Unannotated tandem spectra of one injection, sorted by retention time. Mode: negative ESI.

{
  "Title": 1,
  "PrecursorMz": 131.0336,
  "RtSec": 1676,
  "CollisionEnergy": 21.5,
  "ms2": [[85.0642,51],[87.0435,88],[99.9241,42],[113.9247,100],[131.0332,59]]
}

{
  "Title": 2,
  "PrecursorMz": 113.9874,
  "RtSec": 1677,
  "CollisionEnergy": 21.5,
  "ms2": [[57.0330,3],[59.0487,3],[68.9942,100],[69.9975,82],[97.9297,5],[113.9875,19]]
}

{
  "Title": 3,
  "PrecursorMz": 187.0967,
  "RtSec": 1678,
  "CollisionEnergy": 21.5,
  "ms2": [[99.9241,4],[115.9188,3],[125.0956,45],[126.0993,3],[142.8969,20],[143.8976,23],[158.8918,28],[159.8927,43],[169.0873,3],[187.0968,100]]
}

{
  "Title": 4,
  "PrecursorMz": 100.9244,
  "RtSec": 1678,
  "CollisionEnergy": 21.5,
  "ms2": [[99.9242,30],[100.9244,46],[100.9320,100],[100.9445,58],[100.9657,2]]
}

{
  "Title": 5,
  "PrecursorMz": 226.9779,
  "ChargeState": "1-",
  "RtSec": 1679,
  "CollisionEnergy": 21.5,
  "ms2": [[68.9941,7],[112.9841,100]]
}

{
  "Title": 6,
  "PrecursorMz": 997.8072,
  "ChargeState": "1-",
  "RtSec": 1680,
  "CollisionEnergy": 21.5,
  "ms2": [[89.8828,88],[201.1378,81],[322.8970,82],[347.0484,82],[491.4055,99],[752.4561,100],[818.8684,100],[819.0366,97],[827.5518,99],[894.0847,97]]
}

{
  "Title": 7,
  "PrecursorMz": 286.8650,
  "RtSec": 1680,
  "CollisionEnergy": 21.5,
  "ms2": [[112.9843,21],[160.8878,10],[254.8752,100],[255.8745,6]]
}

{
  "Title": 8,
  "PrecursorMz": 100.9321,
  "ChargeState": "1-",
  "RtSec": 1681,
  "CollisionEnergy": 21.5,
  "ms2": [[69.9005,19],[100.9321,100]]
}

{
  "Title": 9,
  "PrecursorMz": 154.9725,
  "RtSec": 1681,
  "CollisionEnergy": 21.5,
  "ms2": [[58.9899,12],[60.9855,24],[68.9941,17],[70.9133,5],[112.9841,100],[154.9725,3]]
}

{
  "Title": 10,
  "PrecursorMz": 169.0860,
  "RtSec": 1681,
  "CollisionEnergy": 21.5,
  "ms2": [[70.8870,29],[71.0485,9],[125.0958,100],[126.0984,5],[151.0746,4],[169.0858,34]]
}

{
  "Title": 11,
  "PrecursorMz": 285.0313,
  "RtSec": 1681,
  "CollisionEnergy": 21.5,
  "ms2": [[68.9940,3],[99.8609,2],[112.9841,36],[158.8891,8],[252.8767,100]]
}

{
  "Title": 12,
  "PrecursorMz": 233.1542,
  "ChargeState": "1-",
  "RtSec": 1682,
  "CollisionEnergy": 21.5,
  "ms2": [[83.0484,2],[112.9841,6],[138.9984,17],[159.0635,2],[159.8923,2],[188.9420,4],[200.9404,4],[201.9398,6],[233.1541,100]]
}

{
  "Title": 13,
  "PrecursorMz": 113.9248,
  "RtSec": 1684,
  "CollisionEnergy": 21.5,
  "ms2": [[57.0331,3],[59.0486,3],[68.9942,100],[69.9975,84],[97.9298,5],[113.9247,35]]
}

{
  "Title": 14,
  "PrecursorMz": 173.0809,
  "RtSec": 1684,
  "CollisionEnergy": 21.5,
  "ms2": [[59.0121,6],[61.9867,5],[76.0901,6],[111.0800,56],[112.9842,11],[118.9107,5],[129.8779,19],[145.0856,7],[158.0028,5],[173.0807,100]]
}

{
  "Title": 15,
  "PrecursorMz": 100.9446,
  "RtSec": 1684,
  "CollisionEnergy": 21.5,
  "ms2": [[99.9242,31],[100.9244,48],[100.9320,100],[100.9445,67],[101.0225,2]]
}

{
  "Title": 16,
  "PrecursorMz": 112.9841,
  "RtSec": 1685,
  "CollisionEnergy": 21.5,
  "ms2": [[68.9942,100],[69.9594,3],[112.9841,10]]
}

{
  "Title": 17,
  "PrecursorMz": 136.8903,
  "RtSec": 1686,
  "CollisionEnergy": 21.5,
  "ms2": [[75.8796,2],[93.0330,10],[93.0443,7],[136.8903,100]]
}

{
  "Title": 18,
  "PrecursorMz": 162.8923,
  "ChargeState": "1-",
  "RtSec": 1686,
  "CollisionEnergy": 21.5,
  "ms2": [[101.9228,4],[106.9021,2],[118.9914,7],[119.0486,3],[125.9281,2],[162.8925,100]]
}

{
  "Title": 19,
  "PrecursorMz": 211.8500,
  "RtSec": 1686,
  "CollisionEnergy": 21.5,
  "ms2": [[118.9227,40],[119.0591,2],[166.2127,3],[179.8580,100],[180.8583,49],[211.8477,16]]
}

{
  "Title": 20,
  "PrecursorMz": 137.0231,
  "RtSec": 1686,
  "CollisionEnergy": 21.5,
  "ms2": [[53.0100,19],[93.0330,59],[93.0442,74],[137.0232,100]]
}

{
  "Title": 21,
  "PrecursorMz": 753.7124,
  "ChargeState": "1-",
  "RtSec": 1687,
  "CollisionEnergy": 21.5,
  "ms2": [[70.9524,3],[70.9567,2],[223.7819,1],[513.1576,1],[618.5679,1],[709.7230,3],[738.5212,1],[753.7125,100]]
}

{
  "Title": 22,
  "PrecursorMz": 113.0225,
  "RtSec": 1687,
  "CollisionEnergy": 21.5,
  "ms2": [[68.9942,100]]
}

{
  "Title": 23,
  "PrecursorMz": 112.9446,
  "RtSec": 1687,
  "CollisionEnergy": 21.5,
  "ms2": [[59.0487,2],[68.9942,100]]
}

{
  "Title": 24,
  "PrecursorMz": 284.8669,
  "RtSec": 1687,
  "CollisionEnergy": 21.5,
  "ms2": [[112.9840,27],[158.8890,9],[252.8768,100],[284.8678,4]]
}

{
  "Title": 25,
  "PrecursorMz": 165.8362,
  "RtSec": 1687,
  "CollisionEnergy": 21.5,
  "ms2": [[62.0858,4],[165.8362,100]]
}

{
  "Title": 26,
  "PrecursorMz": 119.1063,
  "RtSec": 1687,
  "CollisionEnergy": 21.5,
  "ms2": [[61.9868,68],[100.9243,94],[101.9228,100]]
}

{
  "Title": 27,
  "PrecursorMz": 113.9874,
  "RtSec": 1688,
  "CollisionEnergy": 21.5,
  "ms2": [[57.0331,3],[59.0486,6],[68.9942,100],[69.9975,91],[97.9298,4],[109.0437,2],[113.9876,21]]
}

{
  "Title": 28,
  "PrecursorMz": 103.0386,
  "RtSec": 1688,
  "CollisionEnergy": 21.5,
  "ms2": [[57.0330,100],[58.9413,8],[59.0485,22],[61.9865,31],[103.0385,22]]
}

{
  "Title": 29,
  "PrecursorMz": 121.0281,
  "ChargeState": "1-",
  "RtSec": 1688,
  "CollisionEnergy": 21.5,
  "ms2": [[70.9150,10],[70.9193,7],[87.8658,3],[94.0281,4],[121.0280,100]]
}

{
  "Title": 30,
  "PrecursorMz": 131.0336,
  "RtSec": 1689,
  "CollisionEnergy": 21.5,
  "ms2": [[67.9419,20],[85.0642,50],[87.0436,100],[99.9243,53],[113.9249,88],[131.0333,52]]
}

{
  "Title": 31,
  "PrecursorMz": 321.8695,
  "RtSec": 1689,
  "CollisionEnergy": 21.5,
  "ms2": [[70.9947,31],[85.0889,5],[102.0487,6],[112.9845,7],[207.8420,6],[227.8824,100],[242.0030,7],[321.8701,74]]
}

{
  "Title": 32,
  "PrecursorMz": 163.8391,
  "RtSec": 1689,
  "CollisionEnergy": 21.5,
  "ms2": [[99.0729,4],[163.8392,100]]
}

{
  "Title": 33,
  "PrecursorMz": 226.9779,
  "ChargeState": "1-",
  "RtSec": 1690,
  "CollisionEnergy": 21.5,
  "ms2": [[68.9942,8],[112.9841,100]]
}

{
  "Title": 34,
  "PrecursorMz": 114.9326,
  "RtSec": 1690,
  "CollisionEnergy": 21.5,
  "ms2": [[58.0376,4],[68.9942,48],[71.0486,4],[97.9297,12],[99.9242,36],[114.9326,100]]
}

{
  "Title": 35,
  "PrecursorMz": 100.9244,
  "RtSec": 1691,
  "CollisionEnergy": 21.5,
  "ms2": [[70.9869,3],[100.9244,100]]
}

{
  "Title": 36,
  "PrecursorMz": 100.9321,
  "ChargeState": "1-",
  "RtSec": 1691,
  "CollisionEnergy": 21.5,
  "ms2": [[66.9347,1],[100.9320,100]]
}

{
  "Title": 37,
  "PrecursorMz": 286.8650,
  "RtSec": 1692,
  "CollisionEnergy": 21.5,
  "ms2": [[66.0272,3],[81.9443,4],[112.9842,17],[160.8878,10],[224.8273,4],[254.8751,100]]
}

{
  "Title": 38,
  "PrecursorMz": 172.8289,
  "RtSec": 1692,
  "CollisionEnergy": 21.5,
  "ms2": [[59.0122,5],[76.9572,3],[78.9529,5],[111.0800,31],[112.9840,12],[128.8808,4],[129.8779,6],[172.8296,100]]
}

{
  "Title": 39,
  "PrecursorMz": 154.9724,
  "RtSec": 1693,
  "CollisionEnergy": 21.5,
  "ms2": [[58.9898,12],[60.9856,26],[68.9942,16],[112.9841,100],[154.9728,3]]
}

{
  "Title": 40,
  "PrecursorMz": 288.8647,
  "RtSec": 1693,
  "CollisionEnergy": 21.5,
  "ms2": [[112.9835,2],[162.8871,12],[256.8748,100],[288.8675,3]]
}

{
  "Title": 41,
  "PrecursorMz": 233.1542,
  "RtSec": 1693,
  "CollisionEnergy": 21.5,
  "ms2": [[59.0135,1],[83.0486,3],[100.1322,1],[112.9840,6],[138.9985,19],[157.8840,2],[159.8925,3],[165.0181,2],[188.9414,5],[200.9002,2],[200.9384,7],[201.9400,5],[233.1541,100]]
}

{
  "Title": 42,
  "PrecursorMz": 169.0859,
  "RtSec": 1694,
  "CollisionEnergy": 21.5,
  "ms2": [[70.9163,21],[70.9205,9],[71.0486,8],[125.0598,8],[125.0958,100],[126.1000,6],[134.8638,7],[169.0862,35]]
}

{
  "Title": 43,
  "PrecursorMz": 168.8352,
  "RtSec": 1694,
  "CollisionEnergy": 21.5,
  "ms2": [[69.8793,35],[71.0486,4],[73.0275,3],[78.0941,2],[125.0592,4],[125.0956,59],[144.9517,3],[168.8350,100]]
}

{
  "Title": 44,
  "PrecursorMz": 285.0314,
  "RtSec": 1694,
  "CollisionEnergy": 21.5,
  "ms2": [[68.9943,2],[112.9842,28],[158.8890,11],[172.1878,2],[252.8768,100]]
}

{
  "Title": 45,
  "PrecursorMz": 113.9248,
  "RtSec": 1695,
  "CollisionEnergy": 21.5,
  "ms2": [[57.0329,3],[59.0487,4],[68.9942,100],[69.9975,75],[97.9300,3],[113.9248,33]]
}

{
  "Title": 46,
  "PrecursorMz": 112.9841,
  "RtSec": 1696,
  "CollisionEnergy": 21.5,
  "ms2": [[68.9942,100],[112.9841,10]]
}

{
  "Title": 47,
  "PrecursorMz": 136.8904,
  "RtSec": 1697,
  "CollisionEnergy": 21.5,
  "ms2": [[93.0328,12],[93.0443,9],[136.8904,100]]
}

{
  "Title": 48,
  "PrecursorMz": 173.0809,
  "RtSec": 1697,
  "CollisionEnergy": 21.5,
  "ms2": [[61.9867,13],[76.9572,5],[78.9530,12],[84.0989,5],[99.9055,5],[111.0801,55],[112.9840,29],[129.8779,38],[159.1987,6],[173.0809,100]]
}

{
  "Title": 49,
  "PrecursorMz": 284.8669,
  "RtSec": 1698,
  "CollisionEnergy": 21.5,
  "ms2": [[70.9554,10],[70.9595,4],[106.9562,2],[112.9841,38],[158.0647,2],[158.8892,10],[252.8768,100],[262.0394,3],[265.8056,2],[284.8675,3]]
}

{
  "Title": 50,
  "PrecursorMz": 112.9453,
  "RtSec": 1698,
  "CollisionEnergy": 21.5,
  "ms2": [[68.9942,100]]
}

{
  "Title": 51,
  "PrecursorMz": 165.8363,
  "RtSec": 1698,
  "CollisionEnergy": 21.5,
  "ms2": [[87.9623,3],[165.8362,100]]
}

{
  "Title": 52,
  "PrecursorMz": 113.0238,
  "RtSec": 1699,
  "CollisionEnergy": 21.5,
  "ms2": [[68.9942,100]]
}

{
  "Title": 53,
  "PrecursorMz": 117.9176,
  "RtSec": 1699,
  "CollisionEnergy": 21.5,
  "ms2": [[71.0441,15],[99.9242,100],[100.9244,14],[101.9226,5],[112.9115,2],[114.9940,2],[117.9177,25]]
}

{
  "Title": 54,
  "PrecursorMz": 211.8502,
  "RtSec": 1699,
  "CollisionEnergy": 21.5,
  "ms2": [[69.9729,29],[118.9227,23],[121.1557,2],[152.1027,2],[179.8581,100],[180.8581,36],[211.8487,15]]
}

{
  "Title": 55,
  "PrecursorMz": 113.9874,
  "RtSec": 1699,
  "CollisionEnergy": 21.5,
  "ms2": [[57.0328,4],[59.0486,5],[68.9942,100],[69.9975,85],[97.9298,4],[113.9874,19]]
}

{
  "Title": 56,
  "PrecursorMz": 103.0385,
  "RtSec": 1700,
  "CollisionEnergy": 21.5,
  "ms2": [[57.0330,100],[59.0485,23],[61.9866,23],[69.0429,8],[103.0386,17]]
}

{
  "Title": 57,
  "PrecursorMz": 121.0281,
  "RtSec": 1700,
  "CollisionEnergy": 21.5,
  "ms2": [[53.9995,2],[70.9143,5],[70.9184,14],[94.0283,3],[121.0280,100]]
}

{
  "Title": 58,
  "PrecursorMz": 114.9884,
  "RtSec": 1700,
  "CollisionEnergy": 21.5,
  "ms2": [[60.0565,6],[68.9942,100],[70.9956,48],[97.9297,18],[99.9243,97],[101.8648,7],[114.9882,10]]
}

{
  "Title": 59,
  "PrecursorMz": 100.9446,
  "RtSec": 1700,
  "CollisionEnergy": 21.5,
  "ms2": [[66.0374,2],[100.9445,100]]
}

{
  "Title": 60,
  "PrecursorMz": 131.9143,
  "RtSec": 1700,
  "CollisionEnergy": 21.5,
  "ms2": [[68.9440,3],[99.9245,10],[100.9321,7],[115.9193,100]]
}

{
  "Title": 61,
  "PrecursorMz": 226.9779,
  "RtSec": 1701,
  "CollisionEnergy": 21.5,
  "ms2": [[68.9942,8],[112.9841,100]]
}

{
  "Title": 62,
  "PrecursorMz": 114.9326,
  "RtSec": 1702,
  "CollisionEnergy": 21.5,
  "ms2": [[68.9942,69],[97.9298,10],[99.9243,35],[113.1392,5],[114.9326,100]]
}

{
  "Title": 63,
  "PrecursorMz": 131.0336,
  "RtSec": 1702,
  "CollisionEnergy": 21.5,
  "ms2": [[59.0122,18],[85.0641,39],[87.0435,100],[99.9242,31],[113.9248,83],[131.0336,32]]
}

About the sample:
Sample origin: Solanum lycopersicum
MS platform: Thermo Q Exactive Plus Orbitrap
This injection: method: C30 reversed phase, negative mode; strain: Moneymaker; extract: isopropanol/chloroform/methanol lipid extraction; treatment: control (no waterlogging); material: roots
Study: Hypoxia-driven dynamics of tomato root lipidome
